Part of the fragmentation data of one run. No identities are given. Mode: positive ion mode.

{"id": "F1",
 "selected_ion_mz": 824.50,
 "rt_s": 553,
 "productMz": [792.4964,792.8397,793.1819,798.5057,798.8426,799.1791,799.5065,800.0134,800.5106,803.4937,805.4247,806.4282,807.4233,808.5172,809.0185,809.5143,810.0205,810.5031,811.4930,811.8313,812.4980,814.4984,815.5121,816.5018,817.5162,818.4999,819.5021,820.0025,820.5020,821.2613,821.5129,821.7637,822.0131,824.4929],
 "abundance": [115,113,75,168,200,138,229,162,147,70,999,470,184,348,293,206,78,73,281,68,112,78,85,69,67,78,99,75,93,71,151,71,71,86]}

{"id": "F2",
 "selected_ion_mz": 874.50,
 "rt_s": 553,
 "productMz": [848.5257,849.5175,850.4485,851.4520,852.4570,853.2758,853.5262,853.7821,855.0383,855.5381,856.0369,856.5268,857.3306,858.3258,859.5246,860.5312,861.5228,862.5359,863.5325,864.0512,864.5513,865.0565,865.5406,866.5410,866.8823,867.2188,867.5491,868.5038,869.3092,869.5203,872.5537,872.8879],
 "abundance": [207,213,999,915,531,310,447,183,239,554,230,303,488,217,200,471,310,233,213,708,806,457,274,490,388,417,339,353,217,235,756,879]}

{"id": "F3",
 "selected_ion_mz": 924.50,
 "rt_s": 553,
 "productMz": [900.5372,901.0663,902.0100,902.5204,903.0280,903.5569,903.9062,904.2386,904.5650,904.8232,905.0663,905.5473,906.5527,907.2880,908.5638,908.8138,909.0604,909.3127,909.5699,909.9113,910.2488,910.5862,910.9094,911.0710,911.5753,912.5538,914.2737,914.5656,917.5698,918.2809,918.5711,919.5816,920.0806,920.5760,922.0647,922.5623],
 "abundance": [268,241,475,323,285,667,538,665,712,289,366,500,245,245,405,383,407,618,999,955,875,803,257,299,374,243,325,290,358,273,296,640,667,518,241,356]}

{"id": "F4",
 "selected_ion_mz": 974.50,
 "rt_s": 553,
 "productMz": [940.5938,941.2714,946.5984,946.9334,947.2692,947.5951,947.9327,949.5971,950.5786,951.5666,952.5845,953.5910,954.2573,954.5979,956.5800,957.0815,957.5611,958.0504,958.3246,958.5506,959.0448,959.5923,960.5958,963.5999,964.0993,964.5958,964.8531,966.5869,967.1070,967.5854,968.0915,969.5917,971.3773,971.5947,972.3637,972.5982],
 "abundance": [277,265,528,820,718,444,256,303,479,398,271,286,267,310,271,249,354,415,256,279,253,506,290,298,276,325,276,489,370,352,250,297,571,999,789,520]}

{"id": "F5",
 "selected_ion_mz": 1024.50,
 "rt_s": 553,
 "productMz": [983.6283,983.9548,984.2828,984.6276,988.6113,990.6103,993.6006,994.5999,996.1004,996.6172,1001.5941,1003.5823,1005.0958,1005.5851,1006.0901,1006.6075,1007.0867,1009.6042,1010.9178,1011.2816,1011.6168,1013.0865,1013.5787,1014.6075,1014.9743,1015.3486,1015.6254,1016.3750,1016.6033,1017.5894,1018.6013,1020.6473,1020.9830,1021.6444,1022.1228,1022.3130],
 "abundance": [460,621,614,345,320,371,340,779,366,508,445,400,627,999,627,563,414,297,305,370,545,454,622,558,337,603,363,299,481,423,306,417,449,339,326,299]}

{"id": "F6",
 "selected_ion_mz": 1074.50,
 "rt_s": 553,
 "productMz": [740.2869,926.3419,1040.6580,1042.1222,1050.1412,1052.6339,1052.9889,1053.1309,1053.6243,1053.9674,1054.2815,1054.6163,1056.3937,1057.6479,1057.9777,1058.3451,1058.6702,1059.5186,1059.6129,1060.6208,1061.1257,1061.6221,1062.1260,1063.0083,1063.2814,1063.5234,1063.6313,1063.9851,1064.2914,1067.6313,1068.6056,1069.1083,1069.6079,1070.6318,1070.9974,1071.4222],
 "abundance": [248,396,225,300,220,382,266,421,666,286,271,301,226,296,327,247,216,226,267,972,740,999,272,272,314,242,267,288,272,237,521,540,430,404,248,258]}

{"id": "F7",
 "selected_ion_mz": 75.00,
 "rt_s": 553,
 "productMz": [53.0008,53.0362,55.0523,59.0496,60.0494,60.0771,61.0346,69.0449,72.0813],
 "abundance": [108,30,31,999,108,57,213,146,31]}

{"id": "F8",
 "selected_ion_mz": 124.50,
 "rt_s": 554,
 "productMz": [55.0547,58.0638,59.0491,59.0712,61.0384,65.0376,67.0548,69.0694,70.0648,72.0785,73.0630,77.0372,79.0517,81.0677,83.0628,84.0419,84.9576,86.0988,89.0569,91.0529,93.0651,100.0723,101.0610,103.0527,105.0729,107.0804,111.0877,114.0649,114.0915,116.0700,118.0849,119.0871,120.0425,121.0279,121.0981,122.0936],
 "abundance": [52,306,251,130,43,81,62,53,96,69,167,53,83,73,44,33,56,56,34,61,70,39,42,43,37,56,41,78,45,63,999,103,66,206,37,124]}

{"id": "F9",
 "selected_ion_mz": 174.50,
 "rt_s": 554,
 "productMz": [59.0505,73.0660,79.0547,81.0693,84.0820,84.9589,91.0552,93.0701,95.0855,105.0697,106.0649,107.0482,117.0662,120.0817,121.0864,130.0641,133.0662,135.0451,143.0828,143.1167,146.0619,149.0248,150.0280,152.0673,153.0938,154.0772,155.1069,157.0949,159.0831,161.0978,162.1128,163.0430,163.1224,164.0758,170.0967,171.0907],
 "abundance": [171,200,214,141,198,188,183,243,182,179,185,255,246,145,264,184,158,619,194,151,152,844,280,155,149,163,149,376,234,168,999,261,238,153,259,268]}

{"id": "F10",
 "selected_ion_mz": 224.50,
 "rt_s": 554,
 "productMz": [59.0497,73.0658,77.0388,91.0560,93.0709,111.1174,115.0556,118.0670,119.0615,129.0717,130.0656,131.1079,141.0063,145.1010,146.0617,149.0243,149.1335,159.0673,160.0767,165.0575,170.0614,177.0543,179.0715,188.0738,189.1507,193.0865,201.0485,205.1591,206.0810,207.0797,207.1599,217.1069,219.0596,219.1765,220.1835,221.0829],
 "abundance": [347,999,131,129,116,112,106,165,102,154,260,493,221,128,158,651,104,265,159,208,151,176,223,261,116,208,137,669,397,112,820,213,458,143,258,140]}

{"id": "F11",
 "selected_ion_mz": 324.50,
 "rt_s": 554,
 "productMz": [89.0597,103.0206,133.0840,145.0690,147.0468,149.0305,161.0905,164.0711,170.0540,177.1071,180.1000,183.1029,189.0934,191.0713,197.9289,199.1709,205.1127,227.1270,241.1022,255.1127,256.0912,271.1091,283.1069,285.1087,287.1384,301.1245,302.1142,303.1779,305.0981,309.1306,315.0639,317.1025,317.1799,318.1202,319.1208,321.1414],
 "abundance": [219,282,305,320,956,153,164,166,163,328,264,176,306,229,226,151,255,229,257,221,235,161,999,240,151,939,194,148,148,149,150,302,215,254,223,448]}

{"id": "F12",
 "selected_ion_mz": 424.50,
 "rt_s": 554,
 "productMz": [86.0571,87.0428,89.0580,124.0793,133.0855,155.0984,177.1107,199.1247,207.0352,221.0870,221.1384,265.1656,295.1014,303.1672,309.1892,341.0170,353.2171,383.1116,384.2343,392.7508,393.2491,401.2506,402.1943,404.2628,406.2484,406.7499,407.1875,409.1859,410.1340,411.2735,413.2555,414.7617,415.2644,416.2601,421.1883,422.1784],
 "abundance": [142,143,788,105,999,158,651,122,164,125,313,158,166,142,121,143,145,113,282,256,171,130,120,134,523,173,117,170,197,117,193,454,421,140,141,136]}

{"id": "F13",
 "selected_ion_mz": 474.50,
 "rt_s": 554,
 "productMz": [89.0593,120.0802,147.0642,207.0303,221.0821,255.1625,281.0487,295.1021,296.2020,341.0153,342.0177,343.0200,369.1204,370.1190,429.0931,430.0876,432.0946,443.2853,444.2981,445.1239,446.1244,447.1134,453.2108,455.2499,457.2677,459.1712,459.2914,460.1711,460.3120,461.3111,463.1775,463.2409,465.1899,465.2657,466.3096,466.8089],
 "abundance": [188,182,309,345,511,190,279,276,177,999,333,180,362,224,480,310,190,420,183,920,416,211,318,195,385,202,231,196,244,285,191,215,180,299,353,288]}

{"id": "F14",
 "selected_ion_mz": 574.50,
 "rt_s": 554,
 "productMz": [86.0602,133.0849,147.0477,177.1112,322.2178,323.7029,364.7440,365.2424,379.2393,428.9450,541.3085,545.3130,550.3277,551.2353,553.2460,554.3304,556.2676,557.2662,561.3662,562.3426,563.4198,564.3624,565.2399,566.8704,567.1220,567.3327,568.3124,569.3062,570.3724,570.7004,571.0390,571.2494,571.3701,572.3687],
 "abundance": [331,578,444,256,407,226,369,274,324,327,401,232,218,274,267,268,261,220,441,505,312,444,304,347,305,369,298,822,999,694,531,579,362,342]}

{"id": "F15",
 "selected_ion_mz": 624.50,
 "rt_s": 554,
 "productMz": [147.0461,191.0726,235.0992,279.1250,355.0659,356.0686,366.2260,379.2339,438.2732,585.3311,586.3350,598.3734,605.3632,606.3726,607.3889,607.7227,608.0565,608.3790,610.1844,611.1805,612.1866,613.1859,613.3948,613.7253,614.0605,614.3922,615.2785,615.4260,616.2864,616.3909,617.4689,619.4907,620.3804,620.4866,622.3900,622.6461],
 "abundance": [769,397,301,200,625,223,226,205,256,999,442,260,209,370,626,491,306,663,764,735,443,211,696,440,231,326,933,316,208,491,392,465,232,205,213,219]}

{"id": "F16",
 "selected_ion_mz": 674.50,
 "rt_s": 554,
 "productMz": [120.0794,147.0462,177.0867,178.0894,191.0730,235.1052,240.1330,324.1552,382.1721,497.1965,498.1961,528.2438,610.7467,611.2427,612.2369,629.3544,630.3560,644.7451,645.7548,650.4155,654.2625,654.7609,655.2644,657.2817,659.3080,660.3082,661.3016],
 "abundance": [430,275,999,127,151,269,126,464,194,292,120,123,122,342,135,410,171,122,120,147,434,307,149,127,640,221,181]}

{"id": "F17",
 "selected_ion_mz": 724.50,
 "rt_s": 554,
 "productMz": [120.0794,147.0458,177.0851,235.1037,324.1534,497.1960,611.2425,654.2602,654.7580,673.3796,690.2775,690.7743,698.7819,699.2820,699.7831,700.2861,700.7870,703.3292,704.3326,705.3328,709.7738,710.2755,710.7721,717.7610,718.2605,718.7704,720.7642,721.2665,721.7646],
 "abundance": [207,133,615,147,312,135,139,207,168,177,107,95,455,723,388,155,98,999,327,163,303,229,130,361,289,233,244,185,95]}

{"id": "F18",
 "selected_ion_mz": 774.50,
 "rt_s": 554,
 "productMz": [743.9700,744.4728,744.9734,750.3541,750.7338,751.3572,752.9806,753.4793,753.9838,754.4700,755.4801,755.7105,755.8115,756.1447,756.2168,756.4833,758.2224,758.7236,759.2227,761.3947,761.4783,761.8154,762.1503,762.3868,762.4822,762.8179,763.4268,764.3613,764.4702,765.9812,766.2311,766.4792,766.7161,767.2055,767.4573,768.4665],
 "abundance": [548,524,258,389,265,274,913,999,484,403,640,418,613,300,317,236,256,331,325,486,998,805,580,372,340,241,587,273,253,454,417,449,324,300,519,401]}

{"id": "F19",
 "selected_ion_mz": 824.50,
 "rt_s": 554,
 "productMz": [792.5029,793.1762,793.5049,798.5112,798.8412,799.1755,799.5077,800.0079,800.5009,801.0118,801.5002,803.5009,805.4192,806.1795,806.4222,807.4310,808.5131,809.0184,809.5123,810.0229,810.5078,811.4916,812.4909,814.5052,815.5109,816.5131,817.5063,818.5031,819.5017,819.9991,820.5158,821.2672,821.5128,821.7625,822.0132,822.2800],
 "abundance": [84,70,73,173,189,136,267,166,128,80,88,92,999,76,436,235,342,246,203,87,80,235,133,93,92,88,94,97,92,71,96,79,123,79,71,72]}

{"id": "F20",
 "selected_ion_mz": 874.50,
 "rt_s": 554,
 "productMz": [835.5281,835.8631,850.4500,851.4474,852.4532,853.2748,853.5267,854.5162,855.0368,855.5317,856.0398,856.5259,857.3206,858.3337,860.5171,861.5198,862.5237,863.5260,864.0466,864.5446,865.0489,865.5361,866.5411,866.8835,867.2154,867.5439,868.5157,869.3096,869.5261,870.2963,871.5427,872.5468,872.8877],
 "abundance": [182,185,823,999,302,303,281,173,321,555,225,239,474,271,421,235,221,220,690,799,454,266,510,494,470,352,267,263,216,194,210,728,769]}

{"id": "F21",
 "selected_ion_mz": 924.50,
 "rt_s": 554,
 "productMz": [901.3294,902.0312,902.5323,903.5674,903.9086,904.2456,904.5687,905.0667,905.5348,908.3087,908.5648,908.8109,909.0673,909.3199,909.5748,909.9107,910.2532,910.5801,910.9073,911.0735,911.2505,911.5789,912.0712,912.2999,912.5750,914.5621,915.5664,917.5782,919.5847,920.0829,920.5695,921.0884,921.5684,922.5679],
 "abundance": [221,216,310,544,593,653,555,232,445,285,404,394,355,433,882,943,999,977,341,373,233,490,286,217,277,377,230,310,650,895,614,340,337,224]}

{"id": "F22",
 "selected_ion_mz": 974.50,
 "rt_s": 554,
 "productMz": [946.6032,946.9316,947.2697,947.5970,947.9271,950.5660,951.0648,951.5757,953.3031,953.5822,954.2710,957.5521,958.0417,958.5744,959.0685,959.5840,960.5925,960.8550,963.5889,964.0980,964.3423,964.5938,964.8403,966.6041,966.8966,967.2979,967.5938,968.5822,969.5777,970.5978,971.3810,971.5915,972.3826,972.5957],
 "abundance": [455,523,350,383,346,642,365,371,313,299,266,538,406,549,311,386,308,256,252,249,242,447,268,510,238,390,290,246,504,350,615,999,580,787]}

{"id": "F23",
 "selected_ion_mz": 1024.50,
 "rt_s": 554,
 "productMz": [983.9517,984.2850,994.5936,995.6004,997.2924,999.8718,1000.5965,1001.6059,1002.5910,1003.6053,1004.6247,1005.0893,1005.5895,1006.0883,1006.5809,1007.6046,1010.3244,1011.2749,1011.6045,1012.3076,1013.0797,1013.5818,1014.0886,1014.6017,1014.9824,1015.3030,1016.5939,1016.9139,1017.5919,1018.3176,1020.6338,1020.9741,1021.3168,1021.6339,1022.3291,1022.6063],
 "abundance": [293,412,295,296,327,299,342,456,432,494,317,999,916,613,419,428,339,381,407,361,465,643,625,461,298,346,367,304,419,314,446,445,557,483,289,410]}

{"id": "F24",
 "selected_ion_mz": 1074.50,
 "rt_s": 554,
 "productMz": [926.3609,927.3411,1045.4204,1051.6364,1052.6432,1053.1328,1053.2734,1053.5165,1053.6189,1054.1635,1054.2750,1054.6155,1056.3884,1057.3765,1057.6451,1059.0151,1059.2745,1060.6235,1061.1262,1061.6334,1062.1252,1062.2853,1063.2964,1063.5120,1063.6423,1064.3152,1065.3311,1066.6323,1068.6304,1069.1259,1069.5078,1069.6323,1070.0123,1070.1356,1070.6342,1072.6149],
 "abundance": [446,239,280,218,552,348,261,230,399,194,241,281,266,256,231,246,317,999,776,602,272,225,385,205,236,216,226,200,474,304,200,252,233,273,211,217]}

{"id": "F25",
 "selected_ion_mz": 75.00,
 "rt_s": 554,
 "productMz": [52.0260,53.0015,53.0361,55.0534,56.0472,57.0409,58.0621,59.0490,60.0442,60.0805,61.0349,65.0374,69.0461,70.0645,73.0620],
 "abundance": [35,97,66,36,72,73,71,999,44,61,199,58,257,51,83]}

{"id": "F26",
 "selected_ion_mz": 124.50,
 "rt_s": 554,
 "productMz": [55.0543,58.0661,59.0497,59.0743,61.0377,65.0392,67.0577,69.0718,70.0659,72.0817,73.0658,79.0527,81.0718,84.0436,84.0807,84.9594,86.0963,91.0552,93.0358,93.0564,106.0690,107.0690,109.0117,114.0654,114.0927,116.0683,118.0870,119.0903,121.0299,122.0979],
 "abundance": [32,341,229,124,45,76,41,36,138,76,129,33,41,83,42,44,51,70,44,82,42,33,93,107,42,32,999,70,133,101]}

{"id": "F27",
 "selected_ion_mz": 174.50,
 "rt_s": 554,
 "productMz": [65.0395,67.0546,77.0388,84.9599,85.0307,97.0670,103.0413,105.0356,105.0692,107.0465,109.1019,110.0650,115.0542,116.0665,117.0678,118.0695,120.0821,124.0875,128.0629,130.0855,132.0846,133.0994,135.0445,135.1053,136.0745,149.0271,152.0662,152.1525,157.0905,161.1059,162.1138,163.0415,163.1240,170.0947,171.1085,171.1498],
 "abundance": [186,165,170,227,164,197,496,183,244,170,225,282,279,168,201,176,342,165,245,219,274,163,355,320,172,999,184,193,205,245,843,304,284,242,174,224]}

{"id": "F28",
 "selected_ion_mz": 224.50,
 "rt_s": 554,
 "productMz": [57.0325,59.0490,73.0635,79.0540,91.0532,93.0693,115.0540,118.0641,129.0688,130.0658,131.1049,141.0098,147.0742,148.0774,149.0237,157.1009,159.0667,160.0737,165.0543,170.0566,179.0735,181.0838,187.1075,188.0703,193.0853,201.0471,201.1072,205.1602,206.0825,207.1595,217.1088,219.0561,219.1660,220.1806,221.0816,222.1124],
 "abundance": [72,286,999,83,128,88,72,102,67,184,356,92,98,73,452,76,175,82,123,83,148,88,64,177,116,152,64,204,161,533,64,292,77,109,85,100]}

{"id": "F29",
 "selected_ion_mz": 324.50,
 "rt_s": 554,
 "productMz": [69.0681,89.0580,101.0411,103.0192,133.0840,139.0734,145.0663,147.0455,159.0832,161.0889,162.0790,164.0729,168.0942,177.1099,183.0988,189.0938,191.0725,197.9235,198.0788,205.1156,241.0954,255.1149,256.0972,257.2185,283.1097,284.1100,285.1268,301.1189,302.1045,303.0887,307.1001,311.1430,316.2078,317.1089,319.1346,321.1307],
 "abundance": [177,275,199,501,374,217,307,999,154,219,172,199,158,316,239,225,289,196,161,217,357,222,269,158,634,221,159,755,299,193,194,230,159,197,204,190]}

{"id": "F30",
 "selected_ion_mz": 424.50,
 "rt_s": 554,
 "productMz": [89.0602,133.0872,149.0264,177.1132,180.1018,185.1189,199.1276,207.0327,221.0873,221.1398,265.1652,279.1583,295.1044,299.1432,303.1695,309.1893,384.2379,392.7551,393.2547,397.2423,401.2595,401.7530,403.1596,403.7518,406.2518,406.7520,409.1753,410.1743,410.7701,413.2727,414.7639,415.2606,416.2638,419.1990,420.2737,421.1640],
 "abundance": [641,999,124,797,137,145,173,166,183,221,120,127,175,124,190,154,318,271,161,146,121,149,130,120,563,196,178,168,136,150,822,446,241,188,151,124]}

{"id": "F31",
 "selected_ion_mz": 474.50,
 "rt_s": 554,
 "productMz": [73.0469,133.0853,147.0657,149.0467,207.0330,221.0845,281.0507,295.1023,296.2014,313.1643,341.0191,342.0199,369.1237,370.1256,429.0880,430.0910,443.2875,445.1193,446.1257,447.1380,453.2181,454.2116,457.2806,458.2928,459.1782,459.2950,461.1753,461.3177,462.1550,463.1928,465.2161,465.2779,466.3076,466.8122,467.2204,471.1900],
 "abundance": [170,237,288,172,238,394,277,319,248,174,615,331,359,169,425,304,230,999,259,321,346,169,170,193,234,223,245,326,200,166,299,304,506,190,178,190]}

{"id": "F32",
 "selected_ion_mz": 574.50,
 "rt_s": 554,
 "productMz": [86.0586,89.0585,133.0853,147.0470,177.1119,310.6898,322.2147,323.6992,364.7369,365.2442,366.2267,379.2292,400.2562,428.9418,541.2955,542.3222,545.3226,547.3370,553.2292,553.8248,555.2778,557.3432,561.3842,562.3455,563.4073,564.3616,565.3589,567.3005,569.2962,570.3619,570.6961,571.0334,571.2597,571.3702],
 "abundance": [342,288,425,267,231,260,377,321,383,240,227,355,222,215,320,286,293,209,272,256,302,250,280,504,561,545,224,599,634,999,862,370,386,364]}

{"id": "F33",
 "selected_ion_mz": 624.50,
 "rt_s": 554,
 "productMz": [147.0464,191.0729,355.0703,585.3260,586.3467,587.3322,598.3802,605.3906,606.3614,607.3887,607.7220,608.0552,608.3828,609.3882,610.1813,611.1851,612.1813,613.3922,613.7264,614.0580,614.3964,615.2739,615.4327,616.2925,616.4050,617.3118,617.4751,619.4838,619.8790,620.3873,622.3945,622.6443,622.8975],
 "abundance": [703,290,545,795,379,211,302,224,433,572,628,345,527,221,785,591,270,999,542,383,241,783,348,316,291,261,375,470,204,204,284,273,219]}

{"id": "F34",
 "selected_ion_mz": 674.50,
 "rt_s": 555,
 "productMz": [120.0799,147.0462,177.0865,178.0893,191.0738,235.1052,324.1547,325.1563,382.1724,497.1985,498.1988,594.2149,610.7463,611.2413,612.2365,629.3544,630.3591,645.7523,650.4169,650.7441,654.2625,654.7631,655.2637,657.2843,659.3082,660.3059,661.3068],
 "abundance": [464,226,999,121,120,288,484,129,203,352,144,148,171,346,162,338,161,141,146,131,403,320,183,125,567,202,135]}

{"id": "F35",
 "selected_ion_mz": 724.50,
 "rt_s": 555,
 "productMz": [120.0793,147.0458,177.0852,178.0894,235.1041,324.1544,382.1703,497.1985,611.2390,654.2609,654.7632,655.2623,673.3807,674.3853,689.7808,690.2775,690.7769,698.7839,699.2829,699.7870,700.2864,703.3318,704.3323,705.3319,709.7749,710.2769,710.7776,717.7624,718.2637,718.7709,720.7692,721.2648],
 "abundance": [252,188,762,117,196,400,120,175,200,257,223,113,266,125,135,151,131,663,999,665,199,730,289,169,282,215,117,360,295,241,175,149]}

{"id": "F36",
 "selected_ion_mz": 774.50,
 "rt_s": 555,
 "productMz": [743.9719,744.4717,750.3588,751.3582,752.9789,753.4750,753.9760,754.4667,755.4722,755.7202,755.8085,756.1443,756.2150,756.4727,758.7177,759.2175,761.2271,761.3873,761.4773,761.7256,761.8152,762.1483,762.3862,762.4772,763.4316,764.3621,765.4323,765.7299,765.9770,766.2296,766.4831,766.7067,767.2098,767.4548,768.4515,769.7173],
 "abundance": [502,464,441,343,972,855,398,301,595,299,522,344,233,360,247,333,277,323,999,233,811,456,284,451,420,309,332,290,447,337,303,357,294,489,331,240]}

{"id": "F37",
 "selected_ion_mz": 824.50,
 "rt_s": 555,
 "productMz": [792.5067,792.8428,798.5029,798.8392,799.1753,799.5109,800.0121,800.5037,803.4912,805.4236,805.8298,806.1649,806.4294,807.4310,808.5116,809.0199,809.5186,810.5063,811.0098,811.4979,812.4974,814.2585,814.5027,816.5117,817.5027,818.4968,819.0042,819.5034,820.5128,821.5113,821.7651,822.3405,824.5000],
 "abundance": [107,132,168,189,135,249,197,207,102,999,119,73,426,286,395,326,183,100,91,200,116,77,112,84,96,127,73,142,100,179,97,160,82]}

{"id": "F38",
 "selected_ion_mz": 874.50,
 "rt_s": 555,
 "productMz": [835.5323,835.8655,849.2809,849.5304,850.4473,851.4512,852.4565,852.5205,852.7823,853.2808,853.5266,853.7811,855.0391,855.5365,856.0383,856.5356,857.3154,858.3300,858.5305,860.5281,861.5278,862.5414,863.5269,864.0514,864.5540,865.0520,865.5514,866.5414,866.8852,867.2178,867.5486,868.5173,870.2891,871.5428,872.5540,872.8936],
 "abundance": [247,232,232,256,809,964,357,204,212,306,359,217,400,484,329,316,680,213,216,436,238,265,461,747,687,552,321,566,590,585,337,318,213,271,838,999]}

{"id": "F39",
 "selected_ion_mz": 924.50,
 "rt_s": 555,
 "productMz": [698.7902,900.5521,901.5380,902.0184,902.5143,903.5580,903.9003,904.2367,904.5646,904.8202,905.0611,905.8237,908.3172,908.5688,908.8167,909.0654,909.3132,909.5703,909.9070,910.2449,910.5718,910.9106,911.0728,911.2414,911.5789,912.0699,912.5512,914.5613,915.5613,917.2350,917.5499,918.5580,919.5744,920.0916,920.5801,921.5620],
 "abundance": [286,299,288,270,341,504,509,591,524,295,290,252,289,287,332,386,420,911,901,999,750,273,317,248,308,317,454,304,286,265,357,276,777,804,429,257]}

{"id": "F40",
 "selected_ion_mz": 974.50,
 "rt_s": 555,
 "productMz": [946.5873,946.9266,947.2684,947.5922,948.5781,950.5515,951.0616,951.5765,953.5787,953.9290,954.2466,954.5876,955.5576,956.5609,957.5397,958.0471,958.2978,958.5514,959.0685,959.5744,960.5842,961.5792,964.0941,964.3384,964.5818,965.0961,965.5862,966.0974,966.5896,967.0900,968.5668,969.5759,971.3734,971.5931,972.3603,972.5853],
 "abundance": [511,556,318,367,244,426,293,330,225,242,246,266,301,314,360,487,319,512,270,271,305,278,295,271,381,285,219,258,583,281,248,286,487,999,458,722]}

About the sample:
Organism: Homo sapiens
MS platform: TripleTOF 5600+
Study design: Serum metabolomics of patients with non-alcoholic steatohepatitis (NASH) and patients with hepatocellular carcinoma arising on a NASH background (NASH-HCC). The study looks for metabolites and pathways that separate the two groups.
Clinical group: NASH without carcinoma
Method: SWATH positive mode
Material: serum
Title: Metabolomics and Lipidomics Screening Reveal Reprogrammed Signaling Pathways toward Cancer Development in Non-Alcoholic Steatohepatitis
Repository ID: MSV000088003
